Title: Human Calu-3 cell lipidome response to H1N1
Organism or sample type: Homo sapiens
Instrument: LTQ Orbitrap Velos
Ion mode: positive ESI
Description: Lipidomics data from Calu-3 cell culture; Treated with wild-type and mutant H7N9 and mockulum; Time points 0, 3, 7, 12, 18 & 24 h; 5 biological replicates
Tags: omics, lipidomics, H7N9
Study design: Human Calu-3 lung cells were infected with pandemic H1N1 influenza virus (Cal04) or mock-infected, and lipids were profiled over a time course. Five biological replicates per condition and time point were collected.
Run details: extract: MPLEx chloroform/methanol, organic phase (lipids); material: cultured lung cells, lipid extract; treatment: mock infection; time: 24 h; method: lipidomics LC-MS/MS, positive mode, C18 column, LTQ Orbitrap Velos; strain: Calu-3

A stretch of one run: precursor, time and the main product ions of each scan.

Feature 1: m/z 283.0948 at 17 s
<265.1864, 100>
<247.2268, 21>
<266.1974, 10>
<237.2853, 10>
<177.1128, 9>
<241.9351, 8>
<123.0655, 6>
<227.1108, 5>
<241.0947, 5>
<133.1289, 5>
<148.9965, 5>
<185.2119, 4>
<255.1995, 4>
<143.0201, 4>
<157.1208, 4>
<105.0217, 3>
<155.1452, 3>
<223.0233, 3>
<174.9329, 3>
<169.0942, 3>
<213.1668, 3>
<212.2371, 3>

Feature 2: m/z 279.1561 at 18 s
<98.9743, 100>
<149.0212, 93>
<261.2173, 35>
<201.0438, 35>
<191.8837, 33>
<220.9156, 29>
<102.9669, 25>
<179.0336, 25>
<95.0844, 24>
<255.9530, 22>
<209.8950, 22>
<109.0999, 20>
<255.9107, 18>
<121.0999, 16>
<123.1147, 16>
<261.1805, 14>
<237.1814, 12>
<229.9205, 12>
<135.1143, 12>
<154.9382, 11>
<107.9011, 11>

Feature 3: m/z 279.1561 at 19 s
<205.0229, 100>
<261.1183, 21>
<166.9500, 15>
<149.0499, 15>
<243.2564, 8>
<237.9326, 7>
<238.9052, 7>
<262.0891, 7>
<233.2517, 4>
<251.1345, 4>
<219.1349, 4>
<139.0449, 3>
<223.0775, 3>
<237.0534, 3>
<187.2015, 2>
<165.1757, 2>

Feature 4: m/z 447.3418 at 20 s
<289.0349, 100>
<307.1178, 89>
<141.0438, 77>
<430.9868, 58>
<429.3513, 27>
<99.0481, 19>
<406.8190, 17>
<149.0551, 12>
<405.6905, 11>
<343.0577, 10>
<166.9605, 10>
<249.1507, 9>
<259.9413, 9>
<192.8425, 8>
<397.3459, 8>
<384.3978, 8>
<386.9986, 8>
<402.8848, 7>
<419.0125, 6>
<438.2127, 6>
<387.8438, 5>
<83.0851, 5>

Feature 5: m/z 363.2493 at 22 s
<247.0258, 100>
<265.1121, 28>
<99.0724, 27>
<149.0507, 20>
<345.0849, 17>
<321.7588, 8>
<317.2136, 5>
<340.4020, 5>
<345.9737, 4>
<322.9312, 3>
<233.0386, 3>
<162.9724, 3>
<239.1858, 2>
<300.8586, 2>

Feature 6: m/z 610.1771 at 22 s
<355.0654, 100>
<221.0812, 28>
<285.0061, 25>
<299.0580, 18>
<149.0429, 17>
<281.0476, 17>
<400.9783, 11>
<239.0917, 11>
<415.0320, 9>
<418.9904, 6>
<266.9956, 6>
<344.9722, 3>
<167.0538, 3>
<229.9190, 2>
<225.0401, 2>

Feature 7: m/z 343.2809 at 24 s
<320.8503, 100>
<330.8460, 31>
<229.9201, 27>
<316.8543, 18>
<231.9185, 12>
<319.8549, 11>
<280.8083, 9>
<240.2292, 9>
<239.9171, 7>
<318.8523, 6>
<138.9901, 5>
<320.9336, 4>
<133.8708, 4>
<199.9085, 4>
<231.1721, 3>
<167.8396, 3>

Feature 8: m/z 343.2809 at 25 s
<231.2047, 100>
<118.9761, 57>
<243.0242, 40>
<240.2431, 36>
<301.8683, 35>
<325.0620, 32>
<325.9764, 31>
<302.7453, 21>
<299.0594, 16>
<101.0104, 14>
<280.1500, 14>
<307.1300, 12>
<230.1182, 9>
<271.2611, 8>
<269.1562, 7>
<71.0945, 7>
<163.1258, 7>
<189.0467, 7>
<300.2611, 6>
<283.0889, 6>
<315.0470, 6>
<113.1292, 6>

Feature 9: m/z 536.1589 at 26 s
<299.0578, 100>
<281.0475, 99>
<149.0429, 71>
<415.0316, 54>
<344.9720, 23>
<359.0239, 17>
<221.0815, 15>
<341.0133, 14>
<223.0605, 11>
<167.0536, 10>
<326.9616, 9>
<227.9225, 8>
<267.9650, 7>
<147.0634, 7>
<239.0917, 6>
<225.0414, 5>
<269.9625, 5>
<179.0317, 3>
<503.0943, 3>
<229.9190, 3>
<407.7811, 3>
<496.7140, 3>

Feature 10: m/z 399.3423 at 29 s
<199.0702, 100>
<111.0428, 70>
<129.0530, 55>
<299.1572, 38>
<101.0586, 26>
<367.7419, 23>
<143.0086, 14>
<101.0948, 12>
<377.7378, 11>
<255.1916, 9>
<243.0961, 6>
<98.9833, 5>
<124.9985, 5>
<147.0628, 4>
<376.7473, 4>
<358.7475, 4>
<278.9998, 4>
<91.1064, 4>
<137.8900, 3>
<181.8065, 3>
<112.1496, 3>
<158.1503, 3>

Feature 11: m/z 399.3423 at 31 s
<299.1487, 100>
<255.1719, 100>
<273.1687, 35>
<199.0175, 19>
<128.9904, 14>
<357.7816, 12>
<358.7693, 7>
<381.0081, 7>
<381.9139, 4>
<111.0863, 4>
<339.0416, 3>
<372.8613, 3>
<300.0940, 3>
<254.2508, 3>
<127.1317, 3>
<269.2635, 2>
<237.2590, 2>
<355.9534, 2>
<363.1439, 2>
<343.2141, 2>

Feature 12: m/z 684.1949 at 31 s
<359.0238, 100>
<341.0138, 80>
<355.0659, 60>
<221.0813, 44>
<225.0400, 35>
<429.0826, 34>
<149.0429, 33>
<285.0052, 18>
<299.0584, 17>
<239.0920, 16>
<281.0471, 15>
<400.9792, 12>
<418.9881, 7>
<474.9962, 7>
<266.9982, 5>
<339.0346, 5>
<147.0470, 5>
<223.0603, 5>
<319.7411, 5>
<246.7706, 4>
<559.5660, 4>
<120.1245, 4>

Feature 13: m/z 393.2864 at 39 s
<280.1336, 100>
<148.9936, 89>
<281.1610, 82>
<375.0874, 80>
<150.0449, 70>
<376.1188, 55>
<365.9188, 42>
<351.9112, 38>
<71.0124, 33>
<150.9518, 31>
<262.0951, 29>
<393.2820, 24>
<347.2865, 24>
<114.1325, 22>
<308.8856, 21>
<169.0507, 20>
<308.0409, 19>
<263.2043, 14>
<352.8429, 14>
<298.1406, 14>
<265.2396, 12>
<333.3640, 11>

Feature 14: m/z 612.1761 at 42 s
<356.9932, 100>
<354.9879, 52>
<356.0137, 37>
<595.0598, 18>
<579.0823, 13>
<593.9365, 10>
<281.0188, 8>
<221.0239, 8>
<282.9648, 5>
<372.9600, 5>
<548.9800, 5>
<223.0636, 4>
<371.0693, 4>
<266.8424, 4>
<568.4792, 3>
<554.2332, 3>
<551.9109, 3>
<599.8683, 3>
<533.1892, 2>
<586.9158, 2>
<504.9986, 2>

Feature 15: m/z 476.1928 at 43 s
<459.2844, 100>
<369.1968, 19>
<458.1617, 15>
<221.1298, 9>
<435.7647, 7>
<434.7955, 7>
<412.8593, 6>
<443.0934, 6>
<457.3138, 5>
<455.9950, 3>
<431.8920, 3>
<415.8334, 3>
<384.2808, 3>
<446.8868, 2>

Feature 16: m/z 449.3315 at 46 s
<409.7825, 100>
<358.8949, 31>
<360.8942, 30>
<419.7771, 28>
<408.7838, 12>
<320.8480, 11>
<318.8516, 10>
<109.0749, 8>
<181.0311, 8>
<179.0323, 6>
<198.7836, 6>
<140.9908, 5>
<287.9681, 5>
<185.1683, 5>
<440.5173, 5>
<313.0920, 5>
<166.9520, 4>

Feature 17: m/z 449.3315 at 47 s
<431.0318, 100>
<432.9585, 38>
<431.9367, 35>
<405.2815, 30>
<385.9410, 24>
<331.0161, 23>
<391.0779, 21>
<413.1975, 19>
<414.4428, 19>
<408.8701, 16>
<361.1125, 16>
<426.9546, 16>
<389.1071, 16>
<422.3279, 14>
<421.1316, 14>
<291.2516, 12>
<430.1286, 9>
<267.8319, 9>
<364.9268, 7>
<407.8052, 7>
<390.0427, 7>
<140.8618, 7>

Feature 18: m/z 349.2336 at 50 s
<233.1236, 100>
<247.1491, 46>
<251.1327, 44>
<331.1135, 44>
<149.0268, 41>
<332.0943, 29>
<307.8349, 22>
<339.9455, 21>
<321.0764, 17>
<333.0824, 14>
<287.0755, 13>
<290.7391, 12>
<246.2011, 10>
<313.2998, 9>
<319.0395, 9>
<285.9022, 8>
<303.3571, 8>
<276.9864, 8>
<307.0210, 7>
<125.0151, 6>
<243.1255, 6>
<165.1075, 6>

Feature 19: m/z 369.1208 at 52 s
<327.1620, 100>
<351.1046, 30>
<281.0906, 23>
<328.0751, 19>
<313.1435, 14>
<352.2213, 13>
<328.8400, 8>
<324.7321, 7>
<306.9134, 6>
<147.0711, 6>
<235.2972, 5>
<284.9617, 5>
<334.2135, 5>
<345.9754, 5>
<352.8712, 4>
<262.8610, 4>
<311.2537, 3>
<199.8674, 3>
<337.2211, 3>
<309.0999, 3>
<197.1328, 3>
<271.2008, 3>

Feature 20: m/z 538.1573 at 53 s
<417.0298, 100>
<301.0556, 69>
<299.0577, 62>
<281.0473, 58>
<149.0428, 57>
<283.0450, 57>
<269.9618, 44>
<300.0583, 26>
<229.9204, 24>
<505.1001, 22>
<282.0477, 22>
<267.9660, 20>
<498.7117, 19>
<361.0214, 15>
<151.0388, 14>
<415.0317, 14>
<221.0809, 10>
<343.0146, 10>
<223.0627, 10>
<179.0335, 9>
<227.9214, 9>
<407.7803, 9>

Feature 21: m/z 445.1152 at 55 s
<405.7859, 100>
<356.8959, 65>
<415.7823, 28>
<179.0332, 23>
<341.0139, 14>
<316.8547, 12>
<359.0235, 12>
<107.9649, 7>
<262.1775, 7>
<387.6747, 6>
<176.0623, 6>
<269.3051, 6>
<215.8794, 6>
<242.8853, 6>
<312.3322, 5>

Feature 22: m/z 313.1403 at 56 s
<111.0428, 100>
<280.8078, 91>
<129.0534, 71>
<290.8040, 50>
<255.8868, 43>
<183.0992, 43>
<271.1640, 43>
<101.0591, 38>
<95.0849, 32>
<290.9413, 22>
<91.0531, 19>
<295.7681, 19>
<303.8237, 16>
<182.7787, 16>
<310.3523, 15>
<150.8757, 14>

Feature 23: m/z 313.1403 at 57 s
<204.9916, 100>
<295.0963, 93>
<267.2793, 50>
<183.1146, 41>
<129.0447, 41>
<285.1828, 40>
<241.1648, 36>
<239.1629, 34>
<91.0342, 29>
<201.0458, 28>
<271.2457, 23>
<296.1522, 23>
<234.9978, 21>
<277.3270, 20>
<279.3377, 18>
<272.1033, 17>
<110.9829, 16>
<269.1651, 16>
<225.1821, 15>
<191.1822, 13>
<299.1744, 12>
<253.1317, 12>

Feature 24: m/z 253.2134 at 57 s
<229.9208, 100>
<239.9160, 32>
<253.2122, 14>
<211.9101, 10>
<235.2028, 4>
<109.1000, 3>
<235.1666, 3>
<95.0846, 2>
<217.1935, 2>

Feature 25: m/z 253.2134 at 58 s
<235.1613, 100>
<217.1787, 29>
<207.1270, 20>
<195.1371, 15>
<193.1620, 12>
<225.0762, 11>
<211.1058, 9>
<155.1480, 7>
<123.1465, 7>
<97.1224, 6>
<197.0403, 6>
<208.9799, 6>
<153.1500, 6>
<147.0993, 6>
<139.1806, 5>
<165.1600, 5>
<177.0191, 4>
<111.1375, 4>
<212.8665, 4>
<189.1596, 4>
<161.1859, 3>
<169.0515, 3>

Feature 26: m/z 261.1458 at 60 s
<243.1911, 100>
<244.2260, 66>
<216.9733, 64>
<205.1810, 24>
<217.9480, 21>
<161.1719, 20>
<215.1726, 17>
<202.9556, 16>
<198.9904, 16>
<172.0562, 14>
<163.0857, 13>
<219.1649, 10>
<233.2450, 8>
<219.7790, 8>
<165.2021, 7>
<149.0379, 6>
<201.0528, 6>
<51.9712, 4>

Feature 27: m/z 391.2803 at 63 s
<279.0773, 100>
<148.9620, 82>
<113.0616, 29>
<261.0020, 23>
<166.9490, 18>
<71.0597, 8>
<373.2406, 2>

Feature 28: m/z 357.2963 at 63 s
<316.8543, 100>
<267.9646, 36>
<115.0377, 28>
<326.8492, 26>
<227.9226, 14>
<298.8424, 5>
<317.8593, 5>
<115.9630, 3>
<237.9163, 3>
<287.0031, 3>
<276.8122, 2>

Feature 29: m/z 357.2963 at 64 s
<245.1017, 100>
<114.9912, 39>
<132.9716, 25>
<227.2118, 14>
<315.8740, 13>
<113.0556, 10>
<338.9598, 8>
<339.9934, 5>
<296.8788, 3>
<313.9984, 3>

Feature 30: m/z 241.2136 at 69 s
<223.1407, 100>
<205.1711, 34>
<197.9041, 18>
<127.0733, 15>
<149.1298, 15>
<199.7812, 12>
<209.0138, 10>
<165.0754, 9>
<135.0457, 9>
<121.0682, 9>
<197.1601, 8>
<195.1425, 8>
<181.0537, 6>
<129.0161, 6>
<185.1147, 5>
<200.8482, 5>
<177.2082, 5>
<157.9135, 4>
<187.1057, 4>
<181.9066, 4>
<224.0223, 4>
<163.0775, 4>

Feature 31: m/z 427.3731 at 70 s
<111.0428, 100>
<129.0531, 63>
<101.0586, 54>
<269.2070, 7>
<147.0642, 4>
<325.8581, 3>
<212.2174, 2>
<222.1379, 2>
<277.2316, 2>

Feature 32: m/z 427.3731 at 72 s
<269.1427, 100>
<287.1541, 25>
<128.9793, 13>
<111.0092, 3>
<410.3015, 3>
<141.1346, 3>
<409.0977, 2>

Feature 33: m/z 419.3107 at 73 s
<275.0570, 100>
<293.1165, 36>
<127.0193, 35>
<149.0035, 15>
<400.9871, 14>
<401.9602, 10>
<378.7862, 7>
<85.0777, 6>
<359.0570, 6>
<391.8467, 5>
<377.9317, 4>
<167.0758, 3>
<374.1691, 3>
<357.0541, 3>
<356.1533, 3>

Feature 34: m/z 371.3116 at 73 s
<111.0428, 100>
<129.0531, 95>
<101.0586, 43>
<147.0635, 16>
<195.0335, 13>
<348.8999, 11>
<285.0063, 7>
<138.9906, 6>
<355.0672, 5>
<329.0818, 5>
<366.2741, 3>
<90.8653, 3>
<268.1671, 3>
<355.1545, 3>

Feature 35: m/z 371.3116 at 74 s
<259.1032, 100>
<241.0970, 32>
<147.0561, 23>
<128.9373, 21>
<355.0325, 17>
<353.0730, 4>
<354.0571, 3>
<111.0650, 3>

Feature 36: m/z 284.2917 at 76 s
<266.1017, 100>
<267.1450, 73>
<239.1078, 30>
<248.2349, 20>
<249.1336, 17>
<242.1764, 14>
<179.0354, 14>
<238.2089, 12>
<240.2709, 8>
<207.0513, 6>
<242.9211, 6>
<244.1025, 6>
<198.2192, 6>
<229.1991, 6>
<121.0877, 5>
<255.9500, 5>
<258.0155, 5>
<122.0725, 4>
<153.1573, 4>
<228.1910, 4>
<133.0218, 4>
<210.1322, 3>

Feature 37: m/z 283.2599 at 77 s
<265.1703, 100>
<241.7407, 18>
<266.2865, 10>
<238.9852, 10>
<177.1870, 8>
<165.0641, 5>
<148.9766, 4>
<227.1807, 4>
<125.1212, 4>
<139.1122, 4>
<157.0974, 4>
<151.1667, 3>
<89.0531, 3>
<123.1259, 3>
<211.1702, 3>
<171.0398, 3>
<127.1621, 3>
<163.1003, 2>
<105.0493, 2>
<110.1204, 2>

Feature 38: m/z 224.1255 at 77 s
<224.1253, 100>
<165.0527, 19>
<121.0633, 6>
<93.0689, 3>
<214.9278, 2>
<105.0324, 2>
<166.9548, 2>
<200.8786, 1>
<196.8805, 1>
<164.0682, 1>
<108.1281, 1>
<193.1638, 1>
<91.0537, 1>

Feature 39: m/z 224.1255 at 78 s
<206.1482, 100>
<207.1115, 58>
<178.1376, 38>
<189.0875, 19>
<148.1271, 18>
<60.0602, 15>
<166.1813, 13>
<188.0387, 10>
<170.2016, 7>
<209.9947, 7>
<182.7999, 5>
<197.1900, 4>

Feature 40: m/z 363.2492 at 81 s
<247.0749, 100>
<265.0840, 34>
<99.0458, 30>
<344.7977, 21>
<148.9852, 15>
<345.9050, 8>
<232.9889, 4>
<303.0715, 3>
<321.8812, 3>
<265.8115, 3>
<299.9639, 3>
<319.0571, 2>
<330.9874, 2>

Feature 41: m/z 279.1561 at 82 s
<205.0313, 100>
<148.9880, 23>
<261.2191, 21>
<167.0645, 13>
<237.9749, 7>
<243.2103, 7>
<235.0589, 5>
<251.1021, 4>
<165.1871, 2>
<219.1898, 2>
<193.2368, 2>

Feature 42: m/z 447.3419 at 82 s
<407.7841, 100>
<358.8949, 46>
<417.7802, 28>
<318.8533, 27>
<149.0215, 18>
<179.0331, 17>
<356.8971, 17>
<138.9909, 7>
<181.0312, 4>
<120.1176, 4>
<323.1712, 3>
<193.0706, 3>
<440.0051, 3>
<167.9555, 3>
<114.9344, 3>
<332.1588, 3>
<243.0801, 3>

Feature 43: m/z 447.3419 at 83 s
<289.1687, 100>
<307.1856, 54>
<141.0915, 43>
<431.0914, 38>
<430.1456, 16>
<85.1061, 16>
<429.0309, 14>
<405.9297, 10>
<386.8909, 9>
<167.0039, 8>
<389.9305, 7>
<133.0318, 5>
<421.1819, 5>
<83.1002, 4>
<384.8178, 4>
<383.8125, 4>
<362.7364, 4>
<315.8922, 4>
<327.1164, 4>
<402.9337, 3>
<352.1684, 3>
<329.3314, 2>

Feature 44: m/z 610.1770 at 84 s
<355.0653, 100>
<221.0814, 33>
<285.0062, 27>
<299.0576, 17>
<149.0429, 16>
<281.0473, 16>
<400.9794, 12>
<415.0313, 12>
<239.0917, 10>
<418.9890, 6>
<266.9945, 6>
<344.9720, 4>
<229.9203, 3>
<225.0396, 2>
<268.9744, 2>

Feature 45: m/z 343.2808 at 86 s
<320.8504, 100>
<330.8460, 29>
<319.8546, 14>
<316.8539, 14>
<229.9206, 10>
<326.8506, 7>
<318.8527, 6>
<240.2295, 5>
<243.0972, 5>
<302.8407, 4>
<231.9160, 4>
<203.8341, 3>
<164.8995, 3>
<239.9160, 3>
<96.1057, 3>
<129.1615, 3>

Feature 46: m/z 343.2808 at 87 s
<231.1654, 100>
<243.0997, 34>
<325.0813, 29>
<118.9404, 28>
<325.9955, 17>
<302.8235, 17>
<240.1893, 14>
<101.0031, 13>
<302.0565, 12>
<327.0557, 9>
<297.7634, 8>
<299.1786, 6>
<227.2469, 6>
<282.8132, 5>
<284.8995, 4>
<280.0912, 4>
<301.2380, 3>
<193.8465, 3>
<299.8618, 3>
<225.1057, 2>
<287.0995, 2>

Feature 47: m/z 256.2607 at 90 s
<239.0923, 100>
<238.2271, 93>
<215.0161, 42>
<196.0128, 19>
<215.8672, 18>
<229.1580, 14>
<184.1448, 11>
<197.1547, 11>
<239.8566, 10>
<136.1168, 10>
<211.0863, 7>
<179.1587, 6>
<157.1124, 6>
<162.0760, 5>
<180.1971, 5>
<164.0813, 5>
<193.2278, 4>
<193.9149, 4>
<210.0128, 4>
<213.1508, 4>
<153.9847, 3>
<98.0567, 3>

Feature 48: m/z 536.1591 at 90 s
<299.0581, 100>
<281.0476, 97>
<149.0430, 60>
<415.0319, 53>
<344.9716, 21>
<359.0238, 16>
<341.0139, 14>
<167.0535, 11>
<221.0813, 11>
<326.9613, 9>
<223.0609, 9>
<227.9215, 7>
<147.0636, 6>
<239.0923, 6>
<267.9659, 6>
<225.0392, 5>
<229.9206, 5>
<496.7162, 3>
<269.9625, 3>
<179.0327, 3>
<355.0641, 3>
<407.7784, 2>

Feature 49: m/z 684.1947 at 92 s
<359.0236, 100>
<341.0132, 87>
<355.0654, 58>
<221.0810, 42>
<149.0430, 38>
<429.0818, 32>
<225.0397, 31>
<285.0061, 27>
<239.0919, 18>
<299.0585, 16>
<281.0484, 15>
<400.9768, 14>
<418.9869, 8>
<223.0612, 6>
<602.1259, 5>
<147.0632, 4>
<266.9983, 4>
<432.3748, 4>
<177.0130, 4>
<645.3969, 4>
<385.8615, 4>
<94.8954, 4>

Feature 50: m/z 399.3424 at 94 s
<111.0428, 100>
<199.0701, 69>
<129.0531, 54>
<101.0587, 50>
<367.7413, 19>
<143.0084, 18>
<377.7371, 13>
<98.9831, 13>
<101.0946, 11>
<147.0624, 7>
<278.8099, 7>
<258.8407, 6>
<394.7498, 6>
<148.9509, 6>
<149.9608, 6>
<130.0897, 5>
<178.8058, 5>
<366.1983, 5>

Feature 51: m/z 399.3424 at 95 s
<255.1275, 100>
<299.1824, 89>
<273.2332, 19>
<129.0577, 16>
<199.1433, 12>
<381.1369, 10>
<358.8781, 4>
<269.2488, 3>
<300.2112, 3>
<381.9717, 3>
<338.7815, 3>
<363.1466, 2>
<255.8552, 2>
<357.9951, 2>
<353.0582, 2>
<111.0626, 2>

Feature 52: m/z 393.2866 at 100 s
<281.0948, 100>
<280.1210, 70>
<375.2341, 44>
<149.9769, 43>
<376.3306, 41>
<149.0161, 32>
<279.0923, 27>
<365.7856, 26>
<332.8155, 24>
<150.9792, 23>
<168.0608, 21>
<351.7358, 19>
<307.9308, 15>
<263.0850, 15>
<349.2293, 14>
<253.0854, 13>
<303.1696, 12>
<114.0762, 11>
<334.9442, 10>
<262.2214, 10>
<305.1216, 9>
<282.8958, 9>

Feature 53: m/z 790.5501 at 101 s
<605.5511, 100>
<773.0522, 21>
<476.8960, 16>
<490.7813, 14>
<603.5413, 12>
<741.0383, 12>
<693.6328, 11>
<432.9100, 9>
<697.2435, 7>
<526.7715, 6>
<428.1947, 6>
<282.7494, 5>
<506.5457, 5>
<754.2306, 4>
<441.1104, 4>
<280.7303, 2>

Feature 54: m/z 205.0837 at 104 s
<161.0564, 100>
<205.0872, 58>
<146.0330, 47>
<138.9908, 33>
<163.0357, 27>
<135.1150, 24>
<163.9657, 22>
<121.0997, 14>
<187.1104, 14>
<178.0230, 14>
<162.9273, 13>
<174.0337, 11>
<133.8366, 11>
<107.1288, 11>
<178.9573, 10>
<95.9534, 8>

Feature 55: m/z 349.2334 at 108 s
<233.0958, 100>
<247.0929, 99>
<331.1136, 71>
<148.9957, 43>
<99.0990, 35>
<332.0760, 34>
<195.1623, 19>
<232.1336, 18>
<251.1456, 14>
<166.9904, 14>
<304.9334, 13>
<290.0163, 13>
<285.0326, 12>
<321.9426, 12>
<307.7446, 10>
<308.9356, 10>
<265.1086, 10>
<286.0537, 8>
<301.8441, 7>
<281.1791, 6>
<261.2545, 6>
<156.1532, 6>

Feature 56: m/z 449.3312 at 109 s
<409.7820, 100>
<360.8925, 30>
<358.8951, 29>
<419.7753, 23>
<109.0743, 16>
<179.0339, 15>
<408.7854, 12>
<318.8515, 10>
<181.0311, 9>
<320.8506, 8>
<405.2161, 8>
<407.7834, 8>
<411.4733, 6>
<381.6926, 6>
<369.7517, 5>
<144.8949, 5>
<183.0463, 5>
<126.8919, 5>
<100.0867, 4>

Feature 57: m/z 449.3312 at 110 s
<431.9150, 100>
<431.0120, 54>
<109.0308, 42>
<268.9438, 34>
<404.6834, 34>
<386.8776, 32>
<385.8628, 32>
<351.0934, 28>
<315.3144, 26>
<271.8367, 24>
<347.0884, 23>
<281.1028, 23>
<393.3622, 22>
<309.2063, 21>
<433.1897, 20>
<395.2493, 17>
<363.8515, 16>
<407.8220, 16>
<420.7692, 16>
<406.0919, 15>
<392.0470, 14>
<371.3167, 14>

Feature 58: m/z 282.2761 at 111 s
<265.1924, 100>
<247.2619, 51>
<264.2462, 22>
<219.0714, 10>
<156.1854, 6>
<185.8698, 5>
<213.2243, 4>
<237.2789, 4>
<114.0657, 4>
<123.0695, 4>
<170.1492, 4>
<226.2766, 3>
<221.8519, 3>
<241.1393, 3>
<109.1064, 3>
<200.9063, 2>
<122.1609, 2>
<178.9948, 2>

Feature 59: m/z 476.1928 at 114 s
<459.1362, 100>
<369.1899, 18>
<458.0012, 16>
<434.8790, 9>
<443.1617, 5>
<412.8519, 5>
<432.9420, 4>
<431.8810, 4>
<391.0366, 4>
<221.1148, 4>
<369.9056, 3>
<415.8597, 3>
<466.8161, 3>
<401.3611, 3>
<418.4164, 3>
<434.1995, 3>
<416.7775, 3>
<453.9558, 2>
<402.1385, 2>
<452.8490, 2>

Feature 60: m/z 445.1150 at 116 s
<429.0833, 100>
<400.7544, 12>
<403.8832, 12>
<427.6731, 9>
<385.9749, 7>
<341.0493, 7>
<338.7498, 7>
<426.9095, 7>
<385.1070, 6>
<283.1269, 5>
<436.8451, 4>
<387.1324, 4>
<223.1604, 4>
<273.3292, 4>
<321.0605, 3>
<375.1621, 3>
<382.8826, 3>
<179.1793, 3>
<123.0709, 2>
<125.1598, 2>
<324.1549, 2>
<402.9287, 2>

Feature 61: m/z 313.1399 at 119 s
<205.0995, 100>
<295.2187, 98>
<183.1208, 95>
<267.3092, 56>
<295.9528, 49>
<129.1096, 37>
<201.1429, 36>
<239.1487, 26>
<253.2937, 25>
<257.1957, 18>
<148.9974, 15>
<212.9152, 14>
<293.3557, 12>
<285.0319, 11>
<91.0526, 11>
<255.1784, 10>
<252.0070, 10>
<285.7742, 9>
<169.9626, 9>
<197.1736, 9>
<193.0510, 8>
<225.1945, 8>

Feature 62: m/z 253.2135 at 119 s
<229.9205, 100>
<239.9158, 34>
<253.2123, 18>
<211.9097, 8>
<95.0842, 4>
<109.0998, 3>
<235.1650, 3>
<235.2036, 3>
<230.9224, 3>

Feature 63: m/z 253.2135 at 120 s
<235.1230, 100>
<217.2091, 22>
<195.0994, 11>
<193.1060, 10>
<211.1058, 6>
<175.0013, 5>
<225.1738, 4>
<177.0869, 4>
<236.1131, 3>
<197.0485, 3>
<141.1342, 3>
<121.1585, 3>
<147.1441, 3>
<149.1286, 3>
<95.1026, 3>
<153.0801, 3>
<135.1094, 2>
<139.1481, 2>
<59.0758, 2>
<127.0989, 2>
